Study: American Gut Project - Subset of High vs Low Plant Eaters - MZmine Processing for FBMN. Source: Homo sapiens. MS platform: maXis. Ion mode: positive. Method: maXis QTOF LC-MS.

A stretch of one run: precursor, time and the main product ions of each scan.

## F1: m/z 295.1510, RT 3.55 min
intense (30-100%) | 295.153 153.124 235.128
moderate (10-30%) | 151.113 233.115 219.998 193.136 251.122 98.972 99.083 133.062 105.074 154.129 121.097 210.181 133.975 190.128 213.036
faint (0-10%) | 171.136 171.151 287.124 93.068 101.062 179.011 251.168 85.062 272.010 253.146 196.026 253.190 221.112 291.102 221.155

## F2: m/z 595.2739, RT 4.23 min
intense (30-100%) | 595.274
moderate (10-30%) | 269.211 415.199 355.189 133.086 475.224 91.053
faint (0-10%) | 417.225 124.079 159.120 535.248 473.255 109.098 426.227 157.095 161.136 273.197 227.199 81.066 121.101 149.129 197.110 222.142 395.271 397.250 593.391 131.074 295.169 312.177 476.240 488.954 303.229 89.055 92.059 117.090 163.093

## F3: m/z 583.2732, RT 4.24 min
intense (30-100%) | 581.294 583.275
moderate (10-30%) | 171.138
faint (0-10%) | 521.271 523.249 87.043 461.253 145.102 463.231 95.083 133.086 401.227 201.162 341.210 117.070 93.068 89.060 580.279 177.110 121.100 105.066 147.118 159.118 161.130 524.253 160.119 403.206 479.224 343.185

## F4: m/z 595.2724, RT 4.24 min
intense (30-100%) | 595.275
faint (0-10%) | 269.215 89.058 355.187 415.212 133.084 121.101 171.137 131.067 593.258 416.224 476.232 202.107 109.102 177.115 537.285 91.054 143.083 475.236 79.057 229.113 417.211 117.089 135.118 123.111 159.115 253.216 291.195 546.323 592.832 296.902 87.041 111.119 535.255 147.125 191.071

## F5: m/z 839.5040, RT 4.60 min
intense (30-100%) | 133.085 759.540 177.112 89.059 760.556 738.500 257.245 837.388
moderate (10-30%) | 739.514 837.515 661.316 481.253 221.139 309.192 301.273 161.119 131.070 258.249 721.342 761.552 143.087 601.296 145.099 719.496 85.099 175.096 119.083 477.265 591.348 781.367 95.086 519.300 97.100 117.088 659.349 354.228

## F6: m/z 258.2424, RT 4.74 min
intense (30-100%) | 258.241 230.248
moderate (10-30%) | 240.230
faint (0-10%) | 231.251 212.236 85.101 86.059 197.153 199.996 149.064 125.095 178.080 139.115

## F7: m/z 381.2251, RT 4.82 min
intense (30-100%) | 381.226
moderate (10-30%) | 321.206
faint (0-10%) | 81.069 359.227 379.217 379.240 185.027 341.214 89.061 319.226 322.210 302.249 261.170 108.090 141.067 155.969 148.051 173.097 199.033 319.185 85.100 171.148 105.022 171.012 175.116 303.155 98.982 205.139 120.082 179.973 203.182 227.095 320.209 177.020 152.057 151.079

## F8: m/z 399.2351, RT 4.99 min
intense (30-100%) | 399.236
faint (0-10%) | 93.068 397.258 105.069 281.135 161.134 95.085 279.212 169.102 277.214 147.119 133.097 142.027 353.230 220.106 173.097 79.052 336.302 369.185 93.028 141.017 222.117 143.086 149.133 305.304 359.176 102.051 229.162 384.336 142.124 192.032 229.117 397.302 130.075 132.082 137.093

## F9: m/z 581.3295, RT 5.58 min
intense (30-100%) | 227.200 581.329
moderate (10-30%) | 228.204
faint (0-10%) | 579.348 401.268 461.287 521.309 89.059 93.069 133.090 81.070

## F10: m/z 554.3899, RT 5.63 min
intense (30-100%) | 227.200
moderate (10-30%) | 228.203 554.391
faint (0-10%) | 133.084 551.347 89.060

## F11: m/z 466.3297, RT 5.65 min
intense (30-100%) | 227.201 466.327 294.315
moderate (10-30%) | 448.317 312.327
faint (0-10%) | 295.324 228.203 155.009 89.059 98.982 84.081 463.310 283.175 142.026 229.209 423.289 406.266

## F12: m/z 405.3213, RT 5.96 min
intense (30-100%) | 255.232
moderate (10-30%) | 256.234 403.244 403.280

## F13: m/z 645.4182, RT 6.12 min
intense (30-100%) | 645.419
faint (0-10%) | 255.233 133.086 171.139 256.236 642.485 501.296 89.059 227.200 643.412 529.339 172.141 274.064 143.103 287.275 473.269 643.490 149.129 311.293 200.172 199.167 119.083 289.245 625.448 165.091 305.242 139.116 347.289 159.121 642.390 188.103 291.228 343.299 176.187 420.235 463.349

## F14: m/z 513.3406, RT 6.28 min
intense (30-100%) | 513.340
faint (0-10%) | 133.084 438.285 142.937 127.038 511.326 382.219 255.231 182.079 333.277 369.230 439.293 89.059 340.211 155.093

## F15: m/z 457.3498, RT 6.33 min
intense (30-100%) | 457.349
moderate (10-30%) | 307.263
faint (0-10%) | 308.268 95.083 81.069 109.099 107.087 455.328 93.069 309.283 121.102 177.105 227.198 97.099 455.406 155.007 170.109 354.920 359.689 179.021 179.112 189.042 294.297 85.066 167.142 339.201 156.060 205.203 165.090 279.095 313.280

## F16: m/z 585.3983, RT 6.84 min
intense (30-100%) | 585.398
faint (0-10%) | 283.263 171.138 583.380 227.202 441.279 582.368 413.255 121.100 284.268

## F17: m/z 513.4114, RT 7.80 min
intense (30-100%) | 513.412 511.359
faint (0-10%) | 142.028

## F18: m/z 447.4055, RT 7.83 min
intense (30-100%) | 311.295 89.059 195.123 133.086 312.299
moderate (10-30%) | 447.406 151.097 177.112 107.069 85.100
faint (0-10%) | 113.134 97.100 445.325 99.111 134.091 125.132 95.085 227.208 403.388 90.061 127.147 133.052 152.093 123.114 208.204 209.227 251.101 121.064 297.324 433.262 445.266 227.127 187.147 91.064 109.100 183.207

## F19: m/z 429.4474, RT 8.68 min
intense (30-100%) | 165.119 429.448
moderate (10-30%) | 137.118 166.123 191.138 149.120 177.121
faint (0-10%) | 121.121 427.470 175.143 401.415 164.141 205.156 219.179 187.141 163.142 175.105 373.374 107.104 150.126 275.246 303.277 227.235 289.270 97.115 206.167 367.418 412.430 411.441 177.163 203.147 249.061 145.125 189.161 387.450 95.100

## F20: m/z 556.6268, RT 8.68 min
intense (30-100%) | 538.611 556.625 270.327
moderate (10-30%) | 227.238 252.312 539.618 520.600
faint (0-10%) | 288.341 271.325 95.100 286.324 253.316 540.623 264.316 123.137 83.098 111.134 536.590 81.083 272.307 283.309 228.242 294.336 114.111 311.354 542.593 139.130 520.552 97.119 163.176 135.138

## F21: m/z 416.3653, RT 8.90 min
intense (30-100%) | 151.075 416.365
moderate (10-30%) | 191.106 150.067 152.078
faint (0-10%) | 177.090 122.072 123.079 107.049 205.124 135.076 138.068

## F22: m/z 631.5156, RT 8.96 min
intense (30-100%) | 255.232 227.201
moderate (10-30%) | 256.235 228.204
faint (0-10%) | 199.169 283.264

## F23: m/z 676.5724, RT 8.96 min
intense (30-100%) | 255.232 227.201 676.574
moderate (10-30%) | 311.294 256.236 171.138 228.204 199.168
faint (0-10%) | 283.263 312.301 257.236 172.138 85.102

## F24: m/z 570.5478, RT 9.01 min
intense (30-100%) | 552.537 570.547 284.294 553.539 266.284
moderate (10-30%) | 534.524 254.288
faint (0-10%) | 268.263 95.086 554.539 285.305 97.099 567.446 81.069 283.281 302.298 568.477 286.271 109.100 267.293 568.544 123.114 227.203 535.529 310.273 567.565 522.516 121.100 536.546

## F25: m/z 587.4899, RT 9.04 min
intense (30-100%) | 255.232 227.201
moderate (10-30%) | 256.236 228.204
faint (0-10%) | 199.167 283.262

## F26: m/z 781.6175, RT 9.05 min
intense (30-100%) | 781.617
faint (0-10%) | 283.263 284.266 117.089 233.176 185.155 115.112 311.303 175.131 227.200 777.667 525.378 778.658 309.278 395.396 779.505 255.229

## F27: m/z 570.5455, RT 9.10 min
intense (30-100%) | 552.534 570.548 553.538 284.294
moderate (10-30%) | 534.526 266.284
faint (0-10%) | 285.297 282.278 254.286 554.542 81.069 95.085 535.528 302.308 286.276 280.296 123.116 109.102 268.262 255.286 267.294 310.277 97.100

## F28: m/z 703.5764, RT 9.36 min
intense (30-100%) | 283.265 227.202 255.233
moderate (10-30%) | 284.268 228.207
faint (0-10%) | 256.238 311.295 199.169

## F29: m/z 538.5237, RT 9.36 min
intense (30-100%) | 264.271 520.510
moderate (10-30%) | 236.239 265.273
faint (0-10%) | 521.515 282.281 252.269 502.499 237.241 522.519 490.500 208.201 284.301 95.086 93.069 83.087 109.100 491.508 135.123 82.063 148.125 254.251 222.220 123.115

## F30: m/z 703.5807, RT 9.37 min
intense (30-100%) | 227.203 283.266 255.235
moderate (10-30%) | 284.268 228.207
faint (0-10%) | 311.296 199.170 256.234 200.174 312.302 285.271

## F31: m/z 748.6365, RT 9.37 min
intense (30-100%) | 227.203 748.641 283.265 255.234
moderate (10-30%) | 309.279 228.206
faint (0-10%) | 746.616 284.266 199.172 311.298 256.239 175.132 312.300 745.520 469.319 117.091 171.136 186.142 257.257 138.095 339.331 174.080 85.103 746.513 115.116 310.287 227.100

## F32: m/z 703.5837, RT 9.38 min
intense (30-100%) | 283.267 227.205 255.236
moderate (10-30%) | 228.208 199.171 284.270 311.298
faint (0-10%) | 256.244 184.076 85.101 701.404 87.051 313.286 383.321 701.520 700.514 327.079 332.153 230.125 200.150 351.168 435.310 171.139 229.207 299.267 312.307 522.419 682.640 121.104 282.294 685.466 701.488

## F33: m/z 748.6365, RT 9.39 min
intense (30-100%) | 227.204 748.640 283.268 309.283
moderate (10-30%) | 255.235 228.206 746.629 199.174 284.274 310.288
faint (0-10%) | 311.298 746.578 312.303 469.323 285.270 336.295 745.510 308.208 83.088 365.277 259.245 291.280 428.408 149.142 445.318 224.068 744.813 118.067 265.161 319.226 605.549 739.139 313.281 745.415

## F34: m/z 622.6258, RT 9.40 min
intense (30-100%) | 264.273 604.619 265.278
moderate (10-30%) | 605.614 282.283 236.243 619.416
faint (0-10%) | 586.623 252.275 82.068 268.305 574.606 254.248 123.116 340.357 283.271 164.067 198.227 606.619 575.594 110.098 134.118 135.120 175.153 128.107 282.332 323.271 587.600 610.048 619.360 83.086 211.194

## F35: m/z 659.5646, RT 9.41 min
intense (30-100%) | 227.207 283.270 255.238
moderate (10-30%) | 284.274 256.243
faint (0-10%) | 228.209 285.277 95.087

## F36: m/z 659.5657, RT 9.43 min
intense (30-100%) | 227.207 283.273 255.239
moderate (10-30%) | 284.277
faint (0-10%) | 228.210 256.245 311.306 199.175 81.071 229.220

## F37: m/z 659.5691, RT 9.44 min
intense (30-100%) | 227.208 283.273 255.241
moderate (10-30%) | 284.277
faint (0-10%) | 228.209 199.175 200.178 256.246 657.400 311.303 656.589 229.220 285.289 111.129 171.003

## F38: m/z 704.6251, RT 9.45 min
intense (30-100%) | 227.208 283.273 704.633 255.240 310.291 184.082 309.285
moderate (10-30%) | 228.208 284.272 276.164 311.311 263.172 350.178
faint (0-10%) | 312.302 149.134 255.212 425.314 199.177 296.297 109.065 256.240 193.107 563.513 701.659 95.088 383.374 652.426 190.130 310.676 666.593 701.424 85.103 393.850 498.322

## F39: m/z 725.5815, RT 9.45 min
intense (30-100%) | 725.578
moderate (10-30%) | 722.624
faint (0-10%) | 227.204 721.631 712.633 723.615 161.080 311.304 166.103 281.258 176.139 265.260 87.050 309.292 462.411 387.272 117.095 229.169 662.496 721.501 133.105 209.135 283.281 710.598 454.366 637.514 565.529 721.808 457.424 723.308 453.182 605.976 721.268 214.146 102.062

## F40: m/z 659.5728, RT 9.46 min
intense (30-100%) | 227.207 283.273 255.241 284.277
moderate (10-30%) | 311.308 199.182 228.215 256.250
faint (0-10%) | 229.210 656.593 257.231 292.283 115.078 201.184 137.069 320.262 183.127 359.264 159.123 322.259 640.641 265.203 656.634 95.087 311.132 312.311 284.106 372.378 440.232 179.183 645.558 657.413 657.369 642.640
